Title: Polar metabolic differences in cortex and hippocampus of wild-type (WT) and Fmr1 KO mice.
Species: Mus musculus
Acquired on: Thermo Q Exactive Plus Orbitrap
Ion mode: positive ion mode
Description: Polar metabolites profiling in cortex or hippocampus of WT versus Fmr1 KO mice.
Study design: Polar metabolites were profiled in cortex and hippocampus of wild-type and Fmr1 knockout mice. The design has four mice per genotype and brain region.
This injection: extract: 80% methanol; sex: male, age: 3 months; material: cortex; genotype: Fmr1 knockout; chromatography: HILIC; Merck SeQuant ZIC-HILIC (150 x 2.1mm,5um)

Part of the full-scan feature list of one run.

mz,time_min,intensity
137.065,4.09,2.2e6
113.108,4.09,2.0e6
86.097,4.09,1.4e6
119.035,4.09,7.1e5
268.104,4.14,4.1e8
136.062,4.14,4.3e7
269.101,4.14,5.5e6
479.192,4.14,2.4e6
272.096,4.14,2.1e6
144.982,4.14,1.5e6
290.086,4.14,8.1e5
146.980,4.14,6.4e5
123.056,4.16,2.2e6
294.100,4.19,9.6e5
268.127,4.19,6.0e5
134.027,4.21,8.2e5
268.080,4.21,6.2e5
88.076,4.23,2.9e6
268.116,4.23,2.2e6
158.096,4.26,2.7e6
137.059,4.28,7.5e5
134.027,4.33,2.1e6
139.123,4.33,1.2e6
178.123,4.38,1.3e7
118.086,4.38,9.3e6
88.076,4.38,3.5e6
113.108,4.38,2.4e6
88.022,4.38,1.9e6
124.059,4.38,1.6e6
162.112,4.38,1.2e6
139.050,4.38,1.2e6
372.077,4.38,1.2e6
191.048,4.40,4.5e6
134.027,4.43,3.1e6
104.071,4.43,1.0e6
158.096,4.45,4.2e6
88.022,4.45,1.9e6
141.066,4.45,1.0e6
139.050,4.47,1.3e6
144.982,4.47,1.2e6
123.055,4.52,2.6e6
98.985,4.55,1.0e6
220.118,4.57,3.4e7
184.097,4.57,7.9e5
134.027,4.59,1.9e6
131.086,4.59,6.2e5
202.107,4.62,1.6e6
98.985,4.62,1.2e6
104.071,4.62,1.0e6
103.055,4.64,6.6e5
218.139,4.67,1.2e7
171.149,4.67,5.3e6
242.100,4.67,1.9e6
144.982,4.67,1.5e6
146.980,4.67,7.4e5
114.066,4.69,4.1e7
166.072,4.69,1.1e6
95.061,4.69,7.8e5
98.985,4.71,1.1e6
171.076,4.74,7.3e5
139.123,4.76,2.0e6
241.154,4.79,6.7e6
158.096,4.79,3.9e6
155.154,4.79,3.0e6
157.079,4.79,2.9e6
144.982,4.79,2.8e6
111.092,4.79,2.8e6
215.154,4.79,1.9e6
104.107,4.79,1.3e6
185.111,4.79,1.3e6
146.980,4.79,1.2e6
130.159,4.79,1.0e6
279.093,4.79,9.4e5
141.066,4.81,3.8e6
250.051,4.81,1.2e6
104.071,4.81,1.1e6
95.061,4.81,9.8e5
158.118,4.83,1.7e6
120.081,4.86,2.5e7
166.086,4.86,2.2e7
103.055,4.86,2.2e6
118.065,4.86,6.7e5
234.077,4.88,3.3e6
86.061,4.88,6.1e5
212.095,4.91,2.0e7
137.046,4.91,1.8e7
171.113,4.91,2.1e6
229.155,4.91,1.9e6
139.123,4.91,1.5e6
98.985,4.91,1.1e6
74.097,4.93,3.9e6
88.076,4.93,3.5e6
113.035,4.93,2.9e6
144.982,4.93,2.0e6
146.980,4.93,9.3e5
141.066,4.98,4.4e6
95.061,4.98,1.2e6
180.032,5.00,5.9e6
159.028,5.00,2.9e6
158.081,5.03,1.5e6
102.092,5.03,1.5e6
144.102,5.03,1.0e6
104.071,5.05,1.3e6
138.043,5.05,1.2e6
137.040,5.10,6.9e5
144.982,5.12,3.0e6
146.980,5.12,1.3e6
102.055,5.15,1.4e6
137.050,5.15,9.5e5
88.076,5.17,3.4e6
113.108,5.17,2.8e6
182.104,5.17,1.4e6
137.046,5.20,1.5e8
138.049,5.20,8.3e6
112.051,5.20,4.2e6
86.097,5.20,2.5e6
102.092,5.20,2.4e6
138.043,5.20,2.2e6
148.097,5.22,2.2e7
262.165,5.24,3.0e6
175.002,5.24,1.5e6
159.028,5.27,7.4e6
88.076,5.27,3.1e6
111.092,5.27,2.1e6
157.079,5.27,2.1e6
139.123,5.27,2.0e6
155.154,5.27,1.7e6
295.066,5.27,1.4e6
137.051,5.27,1.3e6
137.041,5.27,9.5e5
185.111,5.27,8.3e5
215.154,5.29,2.5e6
104.107,5.29,8.6e5
268.140,5.29,6.4e5
86.097,5.34,4.2e6
114.066,5.34,2.3e6
132.102,5.36,8.6e6
144.982,5.36,2.2e6
112.051,5.36,1.7e6
146.980,5.36,9.5e5
144.102,5.39,4.2e6
85.029,5.41,1.3e6
427.108,5.46,9.9e5
111.092,5.48,1.3e6
204.115,5.48,1.2e6
215.154,5.48,9.7e5
145.049,5.48,7.0e5
205.121,5.50,6.4e5
114.066,5.53,2.2e6
204.133,5.53,1.1e6
144.102,5.55,2.4e6
85.029,5.55,1.6e6
130.050,5.55,1.3e6
204.123,5.58,1.9e8
145.050,5.58,8.1e5
114.066,5.62,2.5e6
150.058,5.65,3.8e6
162.076,5.65,3.7e6
85.029,5.65,1.4e6
198.087,5.65,6.9e5
86.097,5.70,5.0e6
652.255,5.70,6.0e5
114.066,5.72,2.9e6
219.097,5.72,1.0e6
138.043,5.77,2.6e6
110.035,5.77,6.0e5
137.046,5.79,1.6e8
118.086,5.79,8.8e7
74.097,5.79,6.5e6
119.090,5.79,4.6e6
157.079,5.79,3.1e6
88.076,5.79,3.0e6
537.169,5.79,1.9e6
215.154,5.79,1.4e6
156.042,5.79,1.3e6
144.982,5.79,1.2e6
185.111,5.79,1.1e6
104.107,5.79,8.5e5
119.035,5.79,6.7e5
269.088,5.82,1.6e7
248.149,5.82,2.6e6
141.066,5.82,9.6e5
314.146,5.82,7.2e5
291.070,5.84,8.1e6
559.151,5.84,8.0e6
307.044,5.84,4.9e6
575.124,5.84,9.9e5
137.050,5.86,8.3e5
681.949,5.86,7.9e5
150.058,5.89,1.4e7
138.055,5.89,9.1e6
133.032,5.89,5.6e6
104.053,5.89,2.1e6
473.178,5.89,7.6e5
212.095,5.91,1.5e7
206.100,5.91,6.2e5
188.071,5.98,8.9e6
205.097,5.98,4.6e6
84.045,5.98,1.5e6
130.050,6.01,5.2e6
113.108,6.01,2.8e6
172.060,6.01,1.7e6
189.087,6.03,6.7e6
211.069,6.03,8.1e5
184.060,6.03,7.2e5
88.076,6.06,3.2e6
512.174,6.06,7.9e5
138.055,6.10,2.3e7
201.087,6.10,5.2e6
179.048,6.10,1.4e6
245.161,6.10,1.1e6
130.159,6.13,1.1e6
114.092,6.15,6.1e5
266.075,6.20,1.5e6
282.120,6.22,3.5e6
112.051,6.27,2.6e7
487.178,6.27,9.8e6
244.093,6.30,7.0e6
113.000,6.30,2.3e6
187.037,6.32,1.2e6
209.019,6.32,6.5e5
118.086,6.34,1.1e7
224.128,6.34,2.0e6
130.086,6.39,2.6e6
157.061,6.39,2.3e6
224.113,6.39,1.7e6
104.071,6.44,5.0e6
113.108,6.44,3.5e6
148.097,6.44,1.2e6
170.092,6.51,6.2e6
204.087,6.51,1.3e6
186.076,6.51,6.1e5
113.108,6.54,4.3e6
111.092,6.54,2.6e6
157.079,6.54,2.6e6
155.154,6.54,2.0e6
139.123,6.54,1.9e6
244.079,6.54,1.8e6
215.154,6.54,1.6e6
185.111,6.54,1.3e6
124.087,6.54,1.2e6
104.107,6.54,1.1e6
144.982,6.54,8.2e5
118.086,6.56,1.7e7
130.086,6.56,4.8e6
72.081,6.59,6.1e6
84.081,6.59,1.1e6
113.108,6.63,3.8e6
166.072,6.66,1.2e6
137.046,6.71,4.3e6
204.123,6.71,3.6e6
104.107,6.71,6.5e5
144.982,6.73,1.6e6
146.980,6.73,7.2e5
152.057,6.80,1.1e7
116.066,6.80,6.1e5
284.099,6.83,6.0e6
589.172,6.83,7.7e5
198.089,6.85,7.0e6
306.081,6.85,4.8e6
322.055,6.85,2.5e6
681.949,6.85,7.3e5
116.071,6.88,9.9e7
162.112,6.88,6.5e7
70.066,6.88,6.5e6
241.154,6.88,6.4e6
146.118,6.88,6.2e6
117.074,6.88,5.4e6
714.280,6.88,7.7e5
160.097,6.88,7.1e5
652.170,6.90,6.3e5
160.133,6.92,6.7e6
116.067,6.92,7.5e5
231.170,6.95,2.6e6
116.067,6.95,7.5e5
681.995,6.95,6.9e5
163.053,6.95,6.3e5
146.081,7.00,2.1e6
143.081,7.00,1.3e6
119.049,7.00,1.0e6
652.298,7.00,8.5e5
163.116,7.02,1.4e7
182.081,7.02,9.9e6
165.054,7.02,3.2e6
123.044,7.02,1.5e6
136.076,7.04,3.9e6
229.155,7.04,2.3e6
91.055,7.04,1.0e6
147.044,7.04,9.1e5
681.904,7.04,9.0e5
190.144,7.04,8.6e5
146.081,7.09,3.2e6
162.104,7.09,1.6e6
143.082,7.09,1.5e6
161.092,7.09,8.7e5
250.051,7.09,7.0e5
114.066,7.12,1.9e6
162.091,7.12,9.2e5
162.133,7.12,8.1e5
175.058,7.14,8.0e5
162.120,7.16,2.9e6
161.137,7.16,1.9e6
203.223,7.16,6.7e5
215.154,7.19,7.9e5
122.081,7.19,5.9e5
162.112,7.21,4.1e8
163.110,7.21,1.4e6
102.092,7.21,1.3e6
160.133,7.23,2.4e7
385.128,7.23,2.1e6
652.212,7.23,6.8e5
103.039,7.23,6.7e5
162.105,7.26,2.8e6
197.090,7.26,9.1e5
146.118,7.28,5.4e7
147.121,7.28,4.2e6
652.300,7.28,6.6e5
902.760,7.31,6.4e5
175.108,7.33,4.9e6
87.045,7.33,6.2e5
166.053,7.35,9.2e5
943.700,7.35,6.4e5
276.144,7.38,9.5e5
215.154,7.40,5.9e5
574.094,7.43,1.7e6
247.058,7.50,1.3e6
176.092,7.52,1.6e6
157.080,7.55,1.6e6
259.092,7.55,7.4e5
118.086,7.57,7.0e6
241.129,7.57,2.9e6
98.985,7.57,1.8e6
222.998,7.57,8.2e5
215.154,7.57,6.2e5
185.111,7.57,5.9e5
201.016,7.60,2.3e6
277.089,7.60,7.9e5
88.076,7.62,2.8e6
205.068,7.64,1.4e6
362.101,7.67,7.6e5
219.098,7.72,1.1e6
380.112,7.72,1.0e6
191.103,7.77,4.1e6
666.132,7.77,2.9e6
280.092,7.77,1.5e6
133.080,7.77,1.4e6
174.076,7.77,5.9e5
336.087,7.79,1.8e6
133.073,7.79,8.0e5
768.122,7.79,6.8e5
332.095,7.81,1.4e6
174.087,7.81,1.4e6
104.107,7.84,8.3e6
274.092,7.84,3.9e6
310.113,7.84,3.4e6
258.110,7.86,2.6e8
292.102,7.86,2.5e6
362.083,7.86,1.5e6
184.073,7.86,1.3e6
125.000,7.86,5.9e5
120.066,7.88,3.7e6
102.055,7.88,9.8e5
259.107,7.88,9.1e5
255.145,7.88,8.3e5
426.047,7.88,7.1e5
156.077,7.91,5.1e6
258.124,7.91,1.7e6
132.059,7.91,1.5e6
74.061,7.91,1.4e6
258.099,7.93,1.9e6
110.072,7.93,1.9e6
258.128,7.93,7.0e5
136.062,7.96,2.3e6
515.212,7.96,9.8e5
284.106,7.96,7.9e5
348.070,7.98,4.5e7
132.092,7.98,3.5e6
132.060,8.00,3.7e6
695.132,8.00,7.7e5
132.097,8.00,7.2e5
389.179,8.03,4.6e6
664.116,8.03,3.2e6
343.164,8.03,9.2e5
90.055,8.05,3.8e7
132.094,8.05,2.1e6
132.068,8.07,2.9e6
479.139,8.07,2.4e6
132.125,8.07,1.2e6
132.096,8.07,8.5e5
133.080,8.10,8.3e7
133.074,8.10,2.1e7
132.092,8.10,4.0e6
332.561,8.10,1.2e6
132.077,8.17,1.9e9
90.055,8.17,4.2e7
263.146,8.17,3.0e7
147.076,8.17,5.0e6
115.051,8.17,1.1e6
87.056,8.17,9.2e5
132.081,8.22,1.2e7
